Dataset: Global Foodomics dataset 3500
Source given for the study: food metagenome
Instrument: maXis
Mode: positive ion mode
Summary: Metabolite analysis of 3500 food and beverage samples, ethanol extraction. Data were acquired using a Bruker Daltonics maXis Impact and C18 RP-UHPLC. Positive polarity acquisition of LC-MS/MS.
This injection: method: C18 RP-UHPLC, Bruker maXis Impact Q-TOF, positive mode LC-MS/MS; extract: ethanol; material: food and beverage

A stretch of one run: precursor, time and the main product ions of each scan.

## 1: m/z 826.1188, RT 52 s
m/z 624.0366   3, 623.0312   15, 622.0285   100, 540.0047   2, 205.0966   13, 189.0733   4, 188.0707   26, 146.0600   3.

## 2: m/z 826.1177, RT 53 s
m/z 644.0092   4, 624.0314   4, 623.0305   15, 622.0294   100, 205.0973   13, 189.0724   3, 188.0713   25.

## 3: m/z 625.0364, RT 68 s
m/z 623.0319   19, 622.0289   100, 558.0170   4, 540.0057   12, 477.9895   4, 475.9934   3, 455.9868   2, 393.9695   2.

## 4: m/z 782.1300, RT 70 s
m/z 623.0313   4, 622.0325   21, 161.1063   22, 145.0835   12, 144.0804   100.

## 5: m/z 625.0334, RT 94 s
m/z 623.0315   19, 622.0288   100, 558.0168   4, 540.0066   11, 477.9897   4, 475.9925   3, 455.9863   2, 393.9701   2.

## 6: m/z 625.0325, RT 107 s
m/z 623.0322   19, 622.0291   100, 558.0165   4, 540.0060   11, 477.9886   5, 475.9934   2, 455.9884   2, 393.9709   2.

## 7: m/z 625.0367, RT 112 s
m/z 623.0322   18, 622.0291   100, 558.0159   4, 540.0062   12, 477.9908   4, 475.9926   3, 455.9891   2, 393.9702   2.

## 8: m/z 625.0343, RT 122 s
m/z 623.0323   18, 622.0290   100, 558.0170   5, 540.0062   13, 477.9886   5, 475.9941   3, 455.9878   2, 413.9772   2, 393.9715   3.

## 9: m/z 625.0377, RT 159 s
m/z 623.0316   19, 622.0292   100, 558.0167   4, 540.0060   12, 477.9893   4, 475.9927   3, 455.9866   2, 393.9700   3.

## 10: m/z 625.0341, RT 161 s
m/z 623.0319   18, 622.0289   100, 558.0163   4, 540.0060   12, 477.9886   4, 475.9924   3, 455.9872   2, 393.9710   2.

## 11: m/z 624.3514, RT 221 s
m/z 622.0290   100, 558.0170   4, 540.0058   12, 477.9898   5, 475.9933   3, 455.9870   2, 393.9709   2.

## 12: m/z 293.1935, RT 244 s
m/z 276.0897   4, 257.1128   11, 249.1220   8, 248.1163   75, 239.1080   4, 231.1101   16, 230.1070   100, 212.0948   40, 210.0771   4, 207.0898   8, 202.1273   12, 194.0855   14, 193.1257   8, 193.0743   9, 189.0805   8, 175.0643   12, 157.0528   6, 156.1386   5, 147.0343   4, 138.1255   8, 133.0178   4, 72.0818   26.

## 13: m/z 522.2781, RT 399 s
m/z 479.2186   28, 461.2050   21, 383.2548   10, 338.2720   20, 337.2748   79, 263.2373   12, 185.9905   49, 185.0781   9, 184.0731   100, 176.9929   9, 167.9793   40, 142.9466   14, 124.9366   27, 88.0393   9.

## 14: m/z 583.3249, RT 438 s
m/z 581.3596   4, 580.3592   8, 558.0147   4, 421.2689   5, 342.3089   11, 341.3065   49, 317.0585   7, 268.2735   6, 267.2674   7, 249.2521   4, 185.0719   4, 184.0720   57, 157.0208   4, 156.0136   7, 155.0110   100, 109.1000   6, 98.9845   19, 97.0984   4.

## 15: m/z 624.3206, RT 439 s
m/z 624.3198   2, 622.0289   100, 558.0149   4, 540.0062   12, 477.9888   5, 475.9937   2, 455.9868   2, 443.2538   3, 393.9697   2, 341.3065   5, 283.0185   5.

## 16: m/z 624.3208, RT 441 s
m/z 622.0292   100, 558.0165   3, 540.0063   11, 477.9886   4, 475.9941   2, 455.9882   2, 393.9713   2.

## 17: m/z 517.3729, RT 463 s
m/z 517.3705   100, 445.2656   3, 195.0005   3, 184.0738   13.

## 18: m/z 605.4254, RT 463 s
m/z 605.4220   29, 487.2839   4, 465.3387   5, 185.0751   6, 184.0747   100, 124.9985   7.

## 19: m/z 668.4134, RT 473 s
m/z 479.3622   6, 478.3609   29, 477.3586   100, 341.3048   11, 310.3080   4, 211.0928   4, 193.0903   2, 185.0720   2, 184.0726   13, 180.1020   4, 138.0633   4, 137.0598   18, 109.0659   4.

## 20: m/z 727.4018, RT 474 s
m/z 468.3787   37, 467.3723   100, 466.3567   7, 341.3082   5, 339.2896   7, 267.2653   6, 184.0741   51, 127.0750   10, 81.0718   7.

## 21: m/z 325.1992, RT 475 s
m/z 187.2220   16, 186.2216   100, 184.2053   10.

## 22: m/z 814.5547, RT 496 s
m/z 814.5532   16, 812.5334   3, 757.4998   8, 756.4875   7, 755.4847   12, 633.5074   7, 632.4957   8, 631.4910   14, 207.9993   5, 185.0759   6, 184.0731   100, 135.0016   3.

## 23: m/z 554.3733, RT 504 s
m/z 554.3729   100, 184.0733   6.

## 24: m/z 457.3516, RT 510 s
m/z 457.3497   100, 296.2453   2, 184.0725   13.

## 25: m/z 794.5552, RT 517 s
m/z 792.5783   9, 637.5350   4, 636.5312   7, 636.4219   4, 635.5236   19, 618.5110   7, 618.4106   8, 617.5169   17, 607.5676   5, 606.5548   14, 599.5095   4, 536.4383   8, 535.4313   7, 496.4105   13, 495.4051   45, 369.2627   4, 341.3058   8, 277.2162   8, 267.2670   5, 185.0784   9, 184.0738   100, 146.9836   4.

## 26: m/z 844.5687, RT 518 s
m/z 844.5706   26, 842.5827   6, 842.5235   5, 841.5479   3, 828.5303   5, 786.4946   18, 785.4938   25, 662.5062   12, 661.4998   26, 185.0809   6, 184.0740   100, 146.9777   5, 125.0010   4.

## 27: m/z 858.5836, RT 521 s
m/z 858.5810   29, 856.5529   6, 855.5453   5, 801.4591   4, 800.5194   17, 799.5075   26, 797.4908   5, 676.5181   12, 675.5193   24, 673.4971   4, 184.0734   100.

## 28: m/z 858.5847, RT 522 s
m/z 858.5869   32, 856.5688   9, 855.5637   6, 801.5183   5, 800.5084   13, 799.5151   30, 676.5201   9, 675.5176   34, 673.4979   6, 185.0800   7, 184.0737   100, 86.0961   4.

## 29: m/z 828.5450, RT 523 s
m/z 828.5389   16, 826.5231   4, 812.5615   3, 810.5350   3, 769.4752   4, 767.4366   2, 646.5081   3, 645.5042   6, 186.0794   4, 185.0765   11, 184.0732   100, 146.9820   3, 125.0023   3.

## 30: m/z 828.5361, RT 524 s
m/z 828.5367   14, 826.5048   4, 770.4691   3, 769.4912   6, 767.4485   5, 645.5061   4, 645.4684   4, 341.3084   3, 186.0773   3, 185.0789   8, 184.0736   100, 124.9988   5.

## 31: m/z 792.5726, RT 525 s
m/z 792.5671   4, 790.5422   3, 789.5405   4, 774.5515   4, 652.5327   2, 651.5215   2, 607.5587   5, 606.5550   12, 605.5493   32, 341.3046   5, 339.2869   2, 265.2525   3, 186.0777   3, 185.0777   9, 184.0728   100.

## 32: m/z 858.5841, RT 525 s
m/z 858.5917   14, 856.5473   9, 855.5523   4, 800.5043   6, 799.5021   7, 676.5134   7, 675.5171   10, 674.5037   4, 185.0723   4, 184.0728   100.

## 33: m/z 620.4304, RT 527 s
m/z 602.0183   3, 558.0187   34, 541.0065   9, 540.0059   100, 478.9922   3, 477.9882   35, 476.9972   3, 475.9936   21, 457.9840   5, 455.9903   16, 415.9751   13, 413.9768   13, 393.9712   18, 391.9788   3, 353.9577   4, 351.9611   7, 349.9643   3, 331.9553   7, 291.9357   4, 290.9266   4, 289.9432   5, 229.1428   3.

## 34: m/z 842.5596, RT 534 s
m/z 840.5569   8, 839.5386   5, 784.5033   11, 783.5192   21, 783.4880   17, 782.5597   6, 723.4944   5, 661.5193   5, 660.5189   13, 659.4949   12, 657.4986   4, 578.5265   4, 184.0736   100, 146.9795   13.

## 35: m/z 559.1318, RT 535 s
m/z 559.1307   100, 184.0729   4.

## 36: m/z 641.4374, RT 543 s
m/z 641.4373   100, 184.0726   3.

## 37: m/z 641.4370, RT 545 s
m/z 641.4349   100, 184.0772   4.

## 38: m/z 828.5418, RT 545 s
m/z 828.5392   30, 826.5545   8, 826.5147   5, 825.5425   4, 771.5088   4, 770.4641   7, 769.4661   13, 768.4984   4, 767.4901   7, 767.4504   6, 689.5250   3, 683.3817   3, 681.3760   8, 645.4777   6, 643.4779   9, 558.3884   3, 557.3814   8, 185.0766   5, 184.0736   100.

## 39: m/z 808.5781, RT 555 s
m/z 808.5805   17, 806.5657   8, 754.4814   5, 753.4667   21, 752.4621   5, 751.4446   12, 750.4965   4, 749.5025   8, 630.4808   5, 629.4749   20, 628.4706   5, 627.4585   20, 626.5177   6, 625.5189   9, 617.5197   4, 605.5457   4, 604.5384   4, 603.5304   5, 495.4061   10, 207.9982   8, 184.0737   100, 146.9841   10.

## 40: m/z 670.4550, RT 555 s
m/z 670.4558   100, 184.0729   8.

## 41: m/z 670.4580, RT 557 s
m/z 670.4561   100, 184.0726   8.

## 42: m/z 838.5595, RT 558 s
m/z 838.5544   18, 836.6094   6, 836.5463   15, 783.5643   5, 782.5677   6, 781.4918   5, 780.4922   10, 779.4910   18, 778.6059   5, 777.4655   6, 767.5769   9, 748.4860   5, 689.3725   5, 657.5112   5, 656.4961   10, 655.4937   21, 653.4704   13, 651.4713   5, 226.9523   7, 184.0738   100, 146.9814   12, 86.0963   5.

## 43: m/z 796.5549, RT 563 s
m/z 796.5563   18, 794.5995   6, 794.5378   4, 793.5990   2, 793.5363   3, 780.5507   3, 739.4812   4, 738.4843   9, 737.4748   19, 615.4883   4, 614.4882   6, 613.4805   17, 611.4745   3, 591.5287   3, 407.2415   3, 307.2951   2, 185.0743   6, 184.0739   100, 146.9815   10, 129.0532   2, 124.9976   6, 86.0952   3.

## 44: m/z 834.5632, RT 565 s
m/z 832.5535   5, 779.4894   7, 767.5836   9, 766.5727   33, 747.4875   6, 707.4979   14, 655.4941   10, 654.4786   6, 653.4799   5, 652.6129   6, 641.5137   5, 341.3091   8, 185.0779   12, 184.0747   100, 146.9832   6.

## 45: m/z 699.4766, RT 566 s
m/z 699.4758   100, 184.0732   13.

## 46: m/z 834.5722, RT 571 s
m/z 832.5671   6, 778.4744   8, 777.4722   13, 767.5790   12, 766.5715   22, 716.5222   4, 708.4993   10, 707.4991   11, 655.5055   5, 654.4763   5, 653.4783   20, 226.9524   6, 185.0768   10, 184.0745   100, 146.9822   10.

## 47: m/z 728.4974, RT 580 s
m/z 728.5025   100, 339.2875   8, 335.2598   11, 184.0743   46.

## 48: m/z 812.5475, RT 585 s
m/z 812.5433   11, 810.5727   3, 809.5977   3, 754.4771   3, 753.4714   3, 735.4572   4, 725.4632   10, 724.4545   22, 696.4561   3, 666.3875   6, 665.3814   17, 629.4787   10, 627.4917   3, 612.4697   3, 611.4617   6, 605.5453   4, 542.3951   4, 541.3892   13, 207.9993   12, 185.0764   4, 184.0738   100, 146.9819   8.

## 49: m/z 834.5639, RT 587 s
m/z 777.4609   6, 767.5744   17, 766.5776   31, 748.4896   6, 747.5005   8, 708.4925   6, 707.5025   17, 653.4811   5, 439.3419   6, 185.0756   8, 184.0739   100, 146.9832   10.

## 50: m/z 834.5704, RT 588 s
m/z 834.5798   10, 832.6077   6, 777.4592   10, 775.5325   5, 767.5833   22, 766.5812   19, 747.5070   5, 708.5047   9, 707.5062   14, 653.4770   6, 439.3537   8, 279.2722   5, 226.9510   13, 185.0761   11, 184.0726   100, 146.9831   10, 124.9982   5.

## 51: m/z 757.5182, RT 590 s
m/z 757.5227   16, 616.5073   3, 615.4990   7, 481.2369   2, 351.2550   4, 335.2588   3, 277.2164   2, 185.0778   3, 184.0739   100, 124.9986   3.

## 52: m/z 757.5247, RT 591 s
m/z 757.5220   19, 616.5004   4, 615.5026   5, 351.2538   3, 335.2604   2, 334.1413   3, 307.2961   3, 277.2179   4, 229.1411   2, 185.0778   3, 184.0737   100, 124.9988   3, 95.0844   2.

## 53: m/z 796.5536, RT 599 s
m/z 796.5615   16, 794.6102   4, 794.5297   5, 793.5997   3, 740.5349   3, 739.5220   5, 738.4863   7, 737.4727   16, 736.4608   2, 735.5316   3, 735.4595   6, 734.5302   4, 655.4958   3, 615.4972   3, 614.4838   6, 613.4842   14, 611.4670   10, 591.5330   3, 185.0770   7, 184.0742   100, 146.9815   18, 86.0966   5.

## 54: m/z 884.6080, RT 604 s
m/z 884.6121   100, 766.5765   3, 305.9812   4, 283.0186   4, 184.0750   5.

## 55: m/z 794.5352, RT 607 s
m/z 794.5353   30, 792.5978   12, 739.4832   6, 738.4764   13, 737.4749   41, 736.4628   33, 735.4609   55, 734.5224   5, 733.5128   9, 708.4547   7, 649.3918   5, 615.5219   5, 614.4823   14, 613.4795   51, 612.4744   41, 611.4653   94, 606.5543   7, 591.5458   6, 185.0764   13, 184.0741   100, 146.9822   49, 86.0975   8.

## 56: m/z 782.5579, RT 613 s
m/z 782.5689   14, 780.5411   6, 765.5345   5, 764.5238   10, 737.4883   4, 724.4896   7, 723.4981   12, 722.5049   5, 721.4832   9, 641.5151   5, 639.5032   11, 625.5162   5, 624.5060   5, 623.5026   4, 599.5035   9, 577.5203   11, 378.9126   4, 320.8641   5, 185.0782   7, 184.0737   100, 164.0084   7, 146.9830   22.

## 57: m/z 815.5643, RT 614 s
m/z 815.5632   20, 813.5357   3, 812.5408   4, 761.4948   2, 605.5577   3, 207.9984   3, 185.0785   7, 184.0738   100, 146.9805   2, 125.0006   4, 86.0979   2.

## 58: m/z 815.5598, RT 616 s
m/z 815.5621   20, 813.5436   4, 812.5413   4, 755.4974   2, 637.4858   3, 629.5133   2, 605.5581   3, 266.0345   2, 207.9982   7, 185.0824   4, 184.0740   100, 125.0011   3, 104.1075   3, 86.0964   3.

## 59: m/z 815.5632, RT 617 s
m/z 815.5678   16, 813.5522   2, 812.5381   4, 637.4869   5, 207.9962   5, 200.9468   2, 185.0774   7, 184.0735   100, 124.9999   2.

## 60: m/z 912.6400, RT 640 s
m/z 912.6417   100, 226.9515   2, 216.9256   3, 184.0727   2.
